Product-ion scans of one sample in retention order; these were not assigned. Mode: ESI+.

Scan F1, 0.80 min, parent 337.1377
95.0426 | 0.29; 102.0526 | 0.30; 127.0453 | 0.26; 128.0378 | 0.29; 138.9828 | 0.31; 149.0945 | 0.26; 155.0816 | 0.55; 167.0024 | 0.35; 175.0128 | 0.29; 182.0689 | 0.36; 186.0477 | 0.29; 195.0607 | 0.35; 199.0239 | 0.31; 203.1305 | 0.29; 221.9664 | 0.27; 222.1176 | 0.26; 226.1536 | 1.00; 233.0593 | 0.38; 233.0833 | 0.39; 247.0407 | 0.29; 248.0888 | 0.29; 249.1648 | 0.64; 255.1447 | 0.31; 262.0245 | 0.26; 270.0477 | 0.30; 271.1156 | 0.30; 272.1740 | 0.61; 280.1286 | 0.29; 294.1913 | 0.26; 298.6758 | 0.35; 304.2373 | 0.29; 311.1928 | 0.29; 317.1091 | 0.31; 320.0760 | 0.42; 320.7701 | 0.29; 335.2245 | 0.34

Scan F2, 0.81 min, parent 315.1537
105.0326 | 0.20; 106.0509 | 0.04; 116.0889 | 0.05; 141.1123 | 0.05; 149.0591 | 1.00; 150.0618 | 0.13; 151.0613 | 0.04; 183.1107 | 0.09; 193.0968 | 0.05; 194.1564 | 0.04; 201.1220 | 0.08; 205.0406 | 0.05; 207.0299 | 0.04; 211.1065 | 0.04; 215.1442 | 0.04; 225.1116 | 0.05; 228.1288 | 0.04; 239.1328 | 0.05; 243.0505 | 0.06; 245.0696 | 0.05; 267.0467 | 0.06; 270.1032 | 0.05; 271.0484 | 0.06; 298.1363 | 0.03; 313.1902 | 0.04

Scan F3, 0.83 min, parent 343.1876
96.9341 | 0.05; 104.9960 | 0.06; 105.0336 | 0.42; 106.0387 | 0.12; 107.0535 | 0.07; 129.0974 | 0.05; 155.0833 | 0.07; 163.0749 | 1.00; 164.0784 | 0.10; 181.0454 | 0.07; 183.0749 | 0.04; 185.1699 | 0.06; 187.1068 | 0.05; 197.0791 | 0.05; 211.0949 | 0.06; 212.0898 | 0.06; 213.1626 | 0.05; 226.1528 | 0.04; 227.1536 | 0.06; 244.1335 | 0.06; 247.1250 | 0.06; 249.1609 | 0.07; 250.1662 | 0.06; 270.1423 | 0.05; 272.1726 | 0.06; 273.1770 | 0.08; 281.1275 | 0.04; 284.1562 | 0.07; 291.1924 | 0.05; 317.0204 | 0.05; 322.0461 | 0.05; 340.1991 | 0.11; 340.6999 | 0.18; 341.1505 | 0.08; 341.1978 | 0.11

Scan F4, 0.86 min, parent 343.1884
105.0333 | 0.45; 106.0317 | 0.03; 112.0900 | 0.03; 117.9646 | 0.04; 129.1010 | 0.06; 130.1025 | 0.04; 133.0767 | 0.04; 133.0973 | 0.04; 144.1327 | 0.03; 149.0605 | 0.03; 163.0750 | 1.00; 164.0794 | 0.14; 177.0124 | 0.04; 183.1221 | 0.03; 185.1711 | 0.04; 193.0443 | 0.04; 198.0686 | 0.04; 199.1418 | 0.03; 213.0988 | 0.03; 227.1568 | 0.06; 242.1431 | 0.04; 244.0249 | 0.03; 249.1600 | 0.07; 254.1712 | 0.04; 270.6983 | 0.03; 271.9953 | 0.04; 272.1035 | 0.04; 272.1732 | 0.10; 289.6832 | 0.04; 290.1876 | 0.03; 296.0050 | 0.04; 305.0390 | 0.04; 314.1841 | 0.04; 325.1329 | 0.04; 332.1780 | 0.03; 340.6992 | 0.14

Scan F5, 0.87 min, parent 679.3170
100.0797 | 0.04; 113.0647 | 0.04; 164.0835 | 0.04; 221.0609 | 0.05; 228.1198 | 0.04; 229.1149 | 0.04; 239.0898 | 0.04; 284.9647 | 0.05; 288.0003 | 0.05; 322.0855 | 0.04; 336.9039 | 0.04; 337.1049 | 0.49; 338.1080 | 0.17; 345.0842 | 0.04; 364.1331 | 0.04; 365.1344 | 1.00; 366.1331 | 0.16; 366.8434 | 0.14; 367.1496 | 0.03; 393.0192 | 0.04; 416.8878 | 0.04; 423.2532 | 0.05; 430.1904 | 0.04; 433.1358 | 0.05; 526.0302 | 0.05; 542.3623 | 0.04; 582.9496 | 0.06; 602.0373 | 0.05; 608.7543 | 0.04

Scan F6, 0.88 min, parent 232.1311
94.0648 | 0.10; 95.0584 | 0.07; 105.0305 | 0.03; 107.0505 | 0.02; 108.0810 | 0.03; 112.9928 | 0.03; 115.9797 | 0.02; 118.9861 | 0.03; 127.0543 | 0.02; 128.0513 | 0.03; 132.1013 | 0.02; 140.0867 | 0.04; 144.1021 | 0.04; 156.0742 | 0.03; 164.0656 | 0.03; 169.0835 | 0.04; 171.1363 | 0.02; 172.1105 | 0.03; 173.0903 | 0.03; 177.0910 | 0.03; 180.0943 | 0.03; 187.9591 | 0.02; 188.1179 | 1.00; 189.1216 | 0.15; 190.1243 | 0.03; 194.9413 | 0.02; 195.0995 | 0.02; 196.1034 | 0.03; 197.0793 | 0.04; 199.0947 | 0.03; 207.0642 | 0.03; 212.1276 | 0.03; 214.0925 | 0.06; 215.0211 | 0.04; 215.0683 | 0.03; 218.0676 | 0.03

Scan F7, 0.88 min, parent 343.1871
105.0333 | 0.54; 106.0372 | 0.17; 123.0455 | 0.06; 129.0997 | 0.06; 149.0265 | 0.06; 149.1333 | 0.06; 155.0797 | 0.06; 157.0818 | 0.05; 161.9055 | 0.05; 163.0749 | 1.00; 164.0789 | 0.33; 199.0716 | 0.06; 208.0955 | 0.07; 212.0465 | 0.05; 230.1121 | 0.06; 249.1547 | 0.06; 272.1693 | 0.04; 283.1116 | 0.06; 290.1605 | 0.05; 292.0637 | 0.06; 293.1827 | 0.06; 296.1145 | 0.05; 304.9348 | 0.05; 324.0571 | 0.05; 335.0779 | 0.08; 340.2075 | 0.07; 340.6991 | 0.08

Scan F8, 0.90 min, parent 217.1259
100.9908 | 0.41; 105.0374 | 1.00; 109.0635 | 0.43; 111.0798 | 0.43; 116.0653 | 0.45; 121.0860 | 0.43; 123.1183 | 0.41; 125.0964 | 0.43; 141.0722 | 0.43; 152.0687 | 0.49; 154.9089 | 0.39; 166.9150 | 0.47; 169.0850 | 0.39; 176.9859 | 0.39; 178.9955 | 0.43; 181.0803 | 0.47; 182.1252 | 0.45; 184.8266 | 0.45; 194.9663 | 0.45; 195.0607 | 0.51; 197.0206 | 0.41; 201.1220 | 0.39; 204.0539 | 0.39; 209.0675 | 0.43; 215.0245 | 0.49; 215.1410 | 0.49

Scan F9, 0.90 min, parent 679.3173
113.0710 | 0.05; 246.0791 | 0.05; 267.0565 | 0.05; 271.1859 | 0.05; 280.0055 | 0.05; 285.0050 | 0.07; 321.0728 | 0.05; 323.0961 | 0.06; 335.1398 | 0.06; 337.1049 | 0.79; 338.1066 | 0.18; 344.1536 | 0.05; 352.0817 | 0.05; 365.1355 | 1.00; 366.1346 | 0.28; 367.1405 | 0.10; 381.9897 | 0.05; 384.1339 | 0.05; 453.4423 | 0.08; 461.0570 | 0.05; 488.9441 | 0.06; 507.2483 | 0.07; 507.4274 | 0.05; 523.1838 | 0.05; 555.1008 | 0.06; 608.0284 | 0.05

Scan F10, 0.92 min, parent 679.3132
175.0628 | 0.04; 187.0280 | 0.04; 191.0081 | 0.05; 219.1023 | 0.05; 236.0465 | 0.04; 321.0550 | 0.04; 337.1043 | 0.38; 338.1071 | 0.19; 339.1056 | 0.07; 365.1344 | 1.00; 366.1400 | 0.38; 379.0071 | 0.04; 389.0637 | 0.04; 452.2278 | 0.05; 459.2400 | 0.04; 462.1035 | 0.04; 482.0003 | 0.04; 531.1821 | 0.04; 537.0732 | 0.04; 538.5395 | 0.05; 654.7748 | 0.04; 661.1091 | 0.05

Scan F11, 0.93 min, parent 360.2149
105.0340 | 0.28; 106.0295 | 0.03; 110.0699 | 0.03; 149.0556 | 0.03; 161.0565 | 0.02; 163.0760 | 1.00; 164.0792 | 0.11; 173.1319 | 0.02; 177.0467 | 0.03; 182.0555 | 0.03; 200.1925 | 0.03; 204.0794 | 0.03; 210.0188 | 0.03; 211.1354 | 0.03; 213.9792 | 0.03; 215.1266 | 0.03; 223.1262 | 0.03; 232.0796 | 0.04; 250.0850 | 0.03; 259.1902 | 0.03; 266.0339 | 0.03; 287.0697 | 0.03; 301.1102 | 0.03; 320.1969 | 0.03

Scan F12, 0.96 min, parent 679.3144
105.0286 | 0.07; 173.0561 | 0.05; 197.0038 | 0.06; 204.0596 | 0.06; 232.0314 | 0.05; 238.0272 | 0.07; 263.0845 | 0.06; 270.0379 | 0.06; 272.9800 | 0.06; 323.0389 | 0.05; 337.1024 | 0.79; 338.1076 | 0.16; 364.8771 | 0.07; 365.1355 | 1.00; 366.1419 | 0.59; 367.1528 | 0.07; 423.1305 | 0.08; 478.0579 | 0.05; 484.8376 | 0.05; 523.1520 | 0.06; 578.7997 | 0.07; 667.1198 | 0.06; 677.1614 | 0.05

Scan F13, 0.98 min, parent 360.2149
105.0083 | 0.03; 105.0327 | 0.28; 106.0397 | 0.04; 120.0817 | 0.04; 143.9871 | 0.03; 155.0327 | 0.04; 157.0781 | 0.02; 163.0345 | 0.05; 163.0749 | 1.00; 164.0775 | 0.13; 167.0384 | 0.03; 181.0161 | 0.03; 181.0508 | 0.03; 187.0253 | 0.04; 201.0910 | 0.04; 214.1566 | 0.04; 217.0821 | 0.03; 219.0525 | 0.03; 225.0669 | 0.03; 238.0855 | 0.03; 247.1283 | 0.03; 257.1679 | 0.03; 259.1039 | 0.04; 281.9486 | 0.03; 282.1589 | 0.03; 285.0563 | 0.03; 292.1079 | 0.04; 298.9062 | 0.03; 314.1242 | 0.04; 317.0807 | 0.03; 317.1622 | 0.03

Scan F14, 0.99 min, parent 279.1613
91.0594 | 0.04; 96.9948 | 0.03; 107.0480 | 0.04; 112.1111 | 0.04; 113.0330 | 0.04; 114.0526 | 0.08; 115.8534 | 0.04; 116.0715 | 1.00; 117.0777 | 0.04; 118.0694 | 0.04; 119.0494 | 0.09; 120.0501 | 0.04; 121.0684 | 0.04; 135.8434 | 0.04; 136.0752 | 0.74; 137.0771 | 0.17; 138.0422 | 0.05; 147.0395 | 0.10; 148.1273 | 0.04; 149.0225 | 0.07; 179.1483 | 0.04; 189.1195 | 0.04; 191.0136 | 0.04; 199.0323 | 0.04; 213.1133 | 0.04; 213.9821 | 0.04; 215.0305 | 0.03; 215.0509 | 0.04; 218.0441 | 0.04; 219.0542 | 0.11; 220.0953 | 0.06; 234.1154 | 0.10; 250.1097 | 0.04; 253.0174 | 0.04; 262.1034 | 0.14; 267.0519 | 0.04

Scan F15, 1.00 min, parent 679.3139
149.0641 | 0.05; 163.0764 | 0.05; 175.9426 | 0.06; 196.9424 | 0.05; 226.0673 | 0.06; 240.0037 | 0.07; 240.0931 | 0.05; 262.0921 | 0.07; 280.0687 | 0.07; 337.1027 | 0.57; 338.1096 | 0.14; 364.9242 | 0.06; 365.1369 | 1.00; 366.1365 | 0.25; 367.1405 | 0.07; 436.2456 | 0.05; 476.7980 | 0.05; 478.5232 | 0.07; 490.4534 | 0.05; 494.7472 | 0.06; 505.2798 | 0.05; 506.1652 | 0.09; 533.0168 | 0.05; 568.2336 | 0.07; 589.5547 | 0.05; 654.5002 | 0.05

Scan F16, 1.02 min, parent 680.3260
169.0463 | 0.06; 175.1207 | 0.05; 225.0709 | 0.04; 244.8985 | 0.04; 269.0358 | 0.04; 301.0965 | 0.05; 317.1269 | 0.04; 321.0373 | 0.04; 325.1079 | 0.05; 336.1964 | 0.04; 337.1048 | 0.50; 339.1096 | 0.04; 354.2416 | 0.05; 365.0823 | 0.05; 365.1361 | 1.00; 366.1373 | 0.18; 367.1336 | 0.06; 411.0865 | 0.04; 436.2224 | 0.04; 479.0584 | 0.04; 514.5245 | 0.06; 559.1229 | 0.05; 592.1261 | 0.05; 614.6112 | 0.05

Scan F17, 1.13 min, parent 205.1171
91.0547 | 0.10; 103.0522 | 0.06; 105.0344 | 0.05; 109.0625 | 0.06; 115.0522 | 0.29; 116.0482 | 0.07; 117.0571 | 0.07; 118.0617 | 0.19; 124.0843 | 0.06; 127.0733 | 0.05; 130.0666 | 0.14; 132.0795 | 0.14; 133.0147 | 0.08; 141.0851 | 0.07; 142.0643 | 0.10; 143.0690 | 0.15; 144.0763 | 0.10; 146.0601 | 0.52; 147.0642 | 0.06; 149.1066 | 0.07; 159.0907 | 0.04; 163.9433 | 0.07; 168.0755 | 0.06; 169.0857 | 0.09; 169.1211 | 0.06; 170.0586 | 0.13; 171.0400 | 0.08; 171.0697 | 0.08; 182.0313 | 0.08; 185.0915 | 0.06; 187.0898 | 0.06; 188.0701 | 1.00; 189.0733 | 0.29; 202.9533 | 0.06; 203.1034 | 0.07

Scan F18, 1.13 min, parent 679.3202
144.0730 | 0.05; 146.0630 | 0.05; 151.0357 | 0.06; 157.0867 | 0.05; 160.9933 | 0.06; 163.0775 | 0.09; 168.0781 | 0.05; 250.0907 | 0.06; 337.1047 | 0.60; 338.1097 | 0.16; 339.1051 | 0.05; 350.0512 | 0.05; 361.7654 | 0.05; 365.0635 | 0.04; 365.1335 | 1.00; 365.1999 | 0.05; 366.1384 | 0.18; 367.1439 | 0.09; 421.1472 | 0.05; 429.2875 | 0.06; 431.1475 | 0.05; 434.9293 | 0.05; 475.9992 | 0.05; 477.1538 | 0.05; 506.0934 | 0.05; 512.0870 | 0.06; 524.0800 | 0.05; 531.5577 | 0.05; 535.0428 | 0.05; 566.9496 | 0.06; 575.5606 | 0.06; 601.4907 | 0.06

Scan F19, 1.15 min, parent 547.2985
91.0573 | 0.04; 117.0734 | 0.03; 118.0658 | 0.10; 130.0630 | 0.03; 132.0794 | 0.04; 142.0630 | 0.03; 144.0788 | 0.18; 145.0807 | 0.03; 146.0599 | 0.36; 146.0890 | 0.03; 147.0639 | 0.07; 159.0898 | 0.08; 160.0765 | 0.02; 160.0941 | 0.03; 170.0572 | 0.09; 188.0699 | 0.53; 189.0715 | 0.10; 190.0832 | 0.03; 205.0179 | 0.03; 205.0965 | 1.00; 206.0999 | 0.13; 207.1004 | 0.07; 225.1326 | 0.04; 231.1706 | 0.05; 234.0287 | 0.03; 240.0623 | 0.03; 267.0403 | 0.03; 271.0944 | 0.03; 276.1296 | 0.03; 326.0227 | 0.03; 337.1059 | 0.08; 338.1058 | 0.04; 339.1046 | 0.03; 377.9976 | 0.03; 403.1392 | 0.03; 526.9976 | 0.03

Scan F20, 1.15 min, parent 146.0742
87.0794 | 0.07; 91.0526 | 0.15; 104.0062 | 0.07; 105.0307 | 0.08; 108.8924 | 0.07; 115.0541 | 0.17; 116.0618 | 0.09; 117.0558 | 0.26; 118.0642 | 1.00; 119.0710 | 0.07; 127.0723 | 0.07; 128.0109 | 0.11; 128.0514 | 0.07; 128.9485 | 0.06; 143.0728 | 0.26; 144.0547 | 0.10; 144.0806 | 0.81

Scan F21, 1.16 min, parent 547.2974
118.0650 | 0.06; 132.0801 | 0.07; 142.0624 | 0.02; 144.0811 | 0.10; 146.0599 | 0.29; 147.0627 | 0.04; 159.0943 | 0.07; 163.0749 | 0.05; 170.0591 | 0.06; 171.0669 | 0.02; 176.0534 | 0.03; 187.9646 | 0.02; 188.0705 | 0.74; 188.0999 | 0.02; 189.0737 | 0.13; 205.0971 | 1.00; 206.0983 | 0.09; 207.1061 | 0.02; 229.1661 | 0.02; 337.1036 | 0.12; 338.1002 | 0.03; 509.9927 | 0.02

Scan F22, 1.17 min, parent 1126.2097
118.0650 | 0.02; 132.0800 | 0.07; 144.0802 | 0.03; 146.0608 | 0.15; 159.0915 | 0.03; 170.0597 | 0.03; 188.0704 | 0.74; 189.0714 | 0.09; 205.0968 | 1.00; 206.1002 | 0.09; 227.0770 | 0.02; 677.9695 | 0.03; 789.9884 | 0.05; 790.9953 | 0.02; 922.0099 | 0.36; 923.0139 | 0.09; 924.0590 | 0.03; 925.2136 | 0.02

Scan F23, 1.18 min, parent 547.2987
106.0418 | 0.03; 118.0654 | 0.05; 130.0635 | 0.03; 132.0815 | 0.09; 142.0658 | 0.04; 143.0738 | 0.02; 144.0468 | 0.02; 144.0801 | 0.07; 145.0832 | 0.05; 146.0597 | 0.42; 148.0717 | 0.03; 159.0905 | 0.08; 160.0915 | 0.02; 163.0707 | 0.03; 170.0567 | 0.03; 171.0635 | 0.03; 188.0704 | 0.84; 189.0732 | 0.10; 205.0378 | 0.03; 205.0968 | 1.00; 206.0986 | 0.10; 207.1072 | 0.04; 207.1301 | 0.03; 222.0879 | 0.03; 230.1650 | 0.02; 237.1216 | 0.05; 261.1268 | 0.03; 307.0007 | 0.02; 309.2135 | 0.03; 337.1044 | 0.12; 338.1039 | 0.07; 341.1360 | 0.03; 365.1338 | 0.05; 437.1383 | 0.02; 453.1671 | 0.03; 526.9883 | 0.03

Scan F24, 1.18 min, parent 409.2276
75.8811 | 0.04; 97.9715 | 0.04; 114.1051 | 0.05; 115.0551 | 0.08; 117.0648 | 0.09; 118.0652 | 0.17; 127.0476 | 0.04; 132.0830 | 0.06; 141.9260 | 0.05; 142.0656 | 0.05; 143.0558 | 0.05; 144.0809 | 0.12; 146.0610 | 0.40; 147.0611 | 0.09; 155.0599 | 0.04; 156.0717 | 0.04; 170.0605 | 0.05; 179.1190 | 0.04; 185.1186 | 0.05; 188.0704 | 0.96; 189.0765 | 0.06; 202.0875 | 0.05; 205.0967 | 1.00; 206.0983 | 0.17; 207.1072 | 0.04; 212.0465 | 0.05; 217.0968 | 0.05; 229.0878 | 0.04; 239.1328 | 0.05; 303.0905 | 0.04; 310.1547 | 0.05; 311.0518 | 0.04; 342.1062 | 0.04; 366.1277 | 0.04; 384.1183 | 0.04; 391.0626 | 0.05

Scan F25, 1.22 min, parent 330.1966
75.9158 | 0.07; 105.0329 | 0.29; 120.0666 | 0.07; 123.0412 | 0.07; 125.0609 | 0.07; 138.0889 | 0.07; 148.9222 | 0.07; 149.0590 | 1.00; 150.0627 | 0.13; 181.0857 | 0.07; 185.1106 | 0.05; 193.1604 | 0.06; 213.1570 | 0.08; 220.2281 | 0.09; 236.8814 | 0.06; 264.1403 | 0.06; 271.0126 | 0.05; 279.9956 | 0.08; 283.0883 | 0.05; 291.0352 | 0.05; 307.0775 | 0.06; 313.2088 | 0.06; 323.2214 | 0.07

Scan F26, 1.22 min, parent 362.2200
105.0322 | 0.35; 106.0336 | 0.08; 135.0405 | 0.06; 144.0779 | 0.06; 162.8988 | 0.06; 163.0754 | 1.00; 164.0778 | 0.17; 176.1010 | 0.06; 185.1597 | 0.06; 188.0720 | 0.06; 188.1119 | 0.06; 205.0923 | 0.10; 213.1512 | 0.07; 227.0191 | 0.06; 232.0774 | 0.06; 233.0746 | 0.09; 235.0518 | 0.06; 243.0972 | 0.06; 244.0995 | 0.06; 245.0261 | 0.08; 248.0764 | 0.07; 250.0863 | 0.11; 251.0982 | 0.07; 283.1385 | 0.06; 301.1035 | 0.07; 305.1538 | 0.06; 328.1300 | 0.12; 329.1248 | 0.06; 339.6688 | 0.08; 343.0516 | 0.06; 345.1532 | 0.05; 360.3452 | 0.06

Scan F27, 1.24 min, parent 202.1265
91.0520 | 0.09; 102.0446 | 0.08; 111.0840 | 0.04; 114.9777 | 0.04; 115.0538 | 0.11; 116.0515 | 0.06; 117.0614 | 0.20; 118.0641 | 0.19; 122.0287 | 0.05; 125.0542 | 0.04; 127.0566 | 0.04; 130.0630 | 0.11; 132.0802 | 0.05; 140.0468 | 0.03; 142.0644 | 0.11; 142.8419 | 0.04; 143.0738 | 0.16; 144.0452 | 0.03; 144.0827 | 0.15; 145.0604 | 0.04; 146.0600 | 0.33; 153.8713 | 0.04; 155.9774 | 0.04; 159.0935 | 0.06; 165.0604 | 0.04; 167.0706 | 0.03; 188.0706 | 1.00; 194.8303 | 0.04

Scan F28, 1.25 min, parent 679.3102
149.0556 | 0.05; 168.0859 | 0.04; 197.0082 | 0.03; 222.0613 | 0.04; 239.2835 | 0.04; 243.0474 | 0.04; 243.9969 | 0.03; 327.0215 | 0.04; 330.9958 | 0.04; 337.1013 | 0.48; 338.1039 | 0.12; 339.1033 | 0.05; 341.1213 | 0.04; 360.9303 | 0.06; 365.1332 | 1.00; 366.1380 | 0.26; 367.1405 | 0.07; 368.1584 | 0.05; 369.1115 | 0.10; 445.9623 | 0.03; 474.9806 | 0.04; 494.7914 | 0.04; 503.1100 | 0.04; 589.1058 | 0.04; 596.5953 | 0.04; 659.5305 | 0.04; 676.6130 | 0.04; 676.9699 | 0.04; 677.5598 | 0.04

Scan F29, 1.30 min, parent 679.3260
106.0398 | 0.06; 167.0744 | 0.07; 267.0534 | 0.06; 275.1394 | 0.05; 304.0433 | 0.07; 316.0974 | 0.06; 337.1054 | 0.56; 337.7856 | 0.05; 338.1096 | 0.13; 339.1086 | 0.09; 354.0583 | 0.06; 365.1357 | 1.00; 366.1391 | 0.25; 367.1464 | 0.09; 368.1505 | 0.05; 369.1186 | 0.04; 370.1183 | 0.06; 395.0718 | 0.05; 396.2425 | 0.06; 410.1640 | 0.06; 423.0898 | 0.06; 448.1360 | 0.05; 471.0931 | 0.05; 532.4434 | 0.06; 541.5433 | 0.05; 571.1858 | 0.07; 677.3428 | 0.05

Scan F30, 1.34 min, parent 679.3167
160.9909 | 0.04; 225.1206 | 0.03; 233.0845 | 0.03; 261.1113 | 0.03; 271.0910 | 0.03; 313.1841 | 0.03; 320.0085 | 0.04; 333.2679 | 0.03; 335.2345 | 0.04; 337.1048 | 0.52; 338.1077 | 0.09; 339.1082 | 0.03; 365.1353 | 1.00; 366.1357 | 0.18; 367.1365 | 0.07; 369.1175 | 0.03; 475.1339 | 0.04; 491.2551 | 0.04; 512.5553 | 0.03; 521.1166 | 0.04; 573.2688 | 0.04; 582.5848 | 0.03; 654.2408 | 0.03

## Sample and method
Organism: Homo sapiens
MS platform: maXis
Preparation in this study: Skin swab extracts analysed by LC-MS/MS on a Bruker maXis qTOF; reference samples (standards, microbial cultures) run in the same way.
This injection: material: skin swab
Dataset: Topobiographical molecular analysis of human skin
